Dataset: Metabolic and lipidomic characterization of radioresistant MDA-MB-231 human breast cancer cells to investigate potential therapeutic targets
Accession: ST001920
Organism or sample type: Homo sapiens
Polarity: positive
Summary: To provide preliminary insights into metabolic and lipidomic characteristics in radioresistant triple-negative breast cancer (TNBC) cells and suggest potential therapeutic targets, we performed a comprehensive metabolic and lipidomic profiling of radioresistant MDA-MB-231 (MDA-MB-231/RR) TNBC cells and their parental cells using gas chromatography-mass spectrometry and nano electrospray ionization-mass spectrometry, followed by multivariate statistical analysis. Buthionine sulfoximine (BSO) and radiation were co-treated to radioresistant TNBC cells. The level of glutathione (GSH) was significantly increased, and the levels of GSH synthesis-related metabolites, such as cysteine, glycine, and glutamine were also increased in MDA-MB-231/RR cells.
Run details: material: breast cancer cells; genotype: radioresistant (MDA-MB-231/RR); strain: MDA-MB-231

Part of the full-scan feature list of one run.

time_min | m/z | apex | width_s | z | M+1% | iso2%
1.85 | 593.7 | 3.6e4 | 9 | - | - | -
1.85 | 789.9 | 3.4e4 | 2 | - | - | -
1.85 | 579.5 | 3.3e4 | 3 | - | - | -
1.85 | 776.4 | 2.5e4 | 5 | - | - | -
1.85 | 563.6 | 2.4e4 | 1 | - | - | -
1.85 | 735.5 | 2.0e4 | 5 | - | - | -
1.85 | 562.8 | 3.1e4 | 2 | - | - | -
1.85 | 606.8 | 2.8e4 | 11 | - | - | -
1.85 | 983.2 | 2.2e4 | 4 | - | - | -
1.85 | 748.3 | 2.1e4 | 2 | - | - | -
1.85 | 565.5 | 2.1e4 | 1 | - | - | -
1.85 | 720.6 | 4.4e4 | 1 | 1 | 49 | -
1.85 | 1009.4 | 4.4e4 | 6 | - | - | -
1.85 | 896.6 | 3.0e4 | 6 | - | - | -
1.85 | 805.5 | 2.6e4 | 4 | - | - | -
1.85 | 776.9 | 2.3e4 | 2 | - | - | -
1.85 | 565.2 | 3.0e4 | 3 | 1 | 50 | -
1.85 | 832.4 | 2.9e4 | 4 | - | - | -
1.85 | 733.4 | 2.9e4 | 8 | - | - | -
1.85 | 790.7 | 2.8e4 | 2 | - | - | -
1.85 | 591.8 | 2.5e4 | 5 | - | - | -
1.85 | 1032.7 | 2.4e4 | 3 | - | - | -
1.85 | 718.6 | 2.2e4 | 4 | - | - | -
1.85 | 686.2 | 2.1e4 | 2 | - | - | -
1.85 | 523.1 | 2.0e4 | 2 | - | - | -
1.85 | 564.2 | 3.4e4 | 4 | - | - | -
1.85 | 1036.0 | 3.2e4 | 5 | - | - | -
1.85 | 615.2 | 2.7e4 | 6 | - | - | -
1.85 | 591.0 | 2.5e4 | 13 | - | - | -
1.85 | 822.1 | 2.1e4 | 3 | - | - | -
1.86 | 759.0 | 3.4e4 | 2 | - | - | -
1.86 | 1014.7 | 3.2e4 | 4 | - | - | -
1.86 | 820.7 | 3.0e4 | 3 | - | - | -
1.86 | 784.2 | 2.6e4 | 2 | - | - | -
1.86 | 719.4 | 2.3e4 | 1 | - | - | -
1.86 | 1007.3 | 2.0e4 | 1 | - | - | -
1.86 | 895.7 | 3.2e4 | 15 | - | - | -
1.86 | 624.9 | 3.2e4 | 8 | - | - | -
1.86 | 768.4 | 3.2e4 | 5 | - | - | -
1.86 | 776.4 | 2.5e4 | 17 | - | - | -
1.86 | 810.5 | 2.4e4 | 9 | - | - | -
1.86 | 777.3 | 2.3e4 | 6 | - | - | -
1.86 | 616.5 | 2.3e4 | 3 | - | - | -
1.86 | 677.4 | 2.1e4 | 1 | - | - | -
1.86 | 1019.8 | 2.0e4 | 3 | - | - | -
1.86 | 985.4 | 3.4e4 | 6 | - | - | -
1.86 | 1169.3 | 2.7e4 | 5 | - | - | -
1.86 | 590.9 | 2.6e4 | 12 | - | - | -
1.86 | 687.7 | 2.3e4 | 22 | - | - | -
1.86 | 614.7 | 2.2e4 | 3 | - | - | -
1.86 | 1042.7 | 2.2e4 | 4 | - | - | -
1.86 | 575.5 | 2.1e4 | 3 | - | - | -
1.86 | 1168.5 | 2.1e4 | 7 | - | - | -
1.86 | 611.8 | 3.4e4 | 14 | - | - | -
1.86 | 612.1 | 3.2e4 | 7 | - | - | -
1.86 | 579.4 | 2.9e4 | 3 | - | - | -
1.86 | 596.3 | 2.7e4 | 3 | - | - | -
1.86 | 706.5 | 2.5e4 | 8 | - | - | -
1.86 | 685.1 | 2.5e4 | 3 | - | - | -
1.86 | 578.1 | 4.4e4 | 7 | - | - | -
1.86 | 595.7 | 3.3e4 | 14 | - | - | -
1.86 | 830.0 | 2.9e4 | 3 | - | - | -
1.86 | 640.2 | 2.8e4 | 5 | - | - | -
1.86 | 822.6 | 2.5e4 | 4 | - | - | -
1.86 | 671.1 | 2.2e4 | 3 | - | - | -
1.86 | 984.9 | 2.1e4 | 2 | - | - | -
1.87 | 720.0 | 3.5e4 | 4 | - | - | -
1.87 | 1043.0 | 2.4e4 | 3 | 1 | 73 | -
1.87 | 762.1 | 3.6e4 | 6 | - | - | -
1.87 | 1035.6 | 3.5e4 | 0 | - | - | -
1.87 | 1037.0 | 3.3e4 | 2 | - | - | -
1.87 | 759.8 | 3.3e4 | 3 | - | - | -
1.87 | 784.3 | 2.4e4 | 1 | - | - | -
1.87 | 1028.1 | 2.0e4 | 3 | - | - | -
1.87 | 578.4 | 4.1e4 | 5 | - | - | -
1.87 | 748.1 | 3.2e4 | 1 | - | - | -
1.87 | 684.7 | 2.4e4 | 4 | - | - | -
1.87 | 1015.4 | 2.1e4 | 3 | - | - | -
1.87 | 769.4 | 2.0e4 | 5 | - | - | -
1.87 | 532.2 | 3.7e4 | 6 | - | - | -
1.87 | 537.0 | 2.3e4 | 4 | - | - | -
1.87 | 984.2 | 2.0e4 | 2 | - | - | -
1.88 | 826.2 | 2.3e4 | 6 | 1 | 72 | -
1.88 | 806.7 | 2.2e4 | 3 | - | - | -
1.88 | 809.8 | 2.1e4 | 3 | - | - | -
1.88 | 485.3 | 2.0e4 | 1 | - | - | -
1.88 | 746.5 | 3.9e4 | 6 | - | - | -
1.88 | 774.9 | 3.7e4 | 8 | - | - | -
1.88 | 704.5 | 3.5e4 | 5 | 1 | 38 | -
1.88 | 579.7 | 2.9e4 | 6 | - | - | -
1.88 | 596.8 | 2.3e4 | 7 | - | - | -
1.88 | 811.4 | 2.1e4 | 6 | - | - | -
1.88 | 582.9 | 2.0e4 | 7 | - | - | -
1.88 | 816.7 | 4.1e4 | 2 | - | - | -
1.88 | 798.1 | 2.8e4 | 6 | - | - | -
1.88 | 1037.4 | 2.5e4 | 12 | - | - | -
1.88 | 795.4 | 2.2e4 | 5 | - | - | -
1.88 | 817.0 | 4.2e4 | 16 | - | - | -
1.88 | 796.1 | 3.7e4 | 3 | - | - | -
1.88 | 775.3 | 2.8e4 | 6 | - | - | -
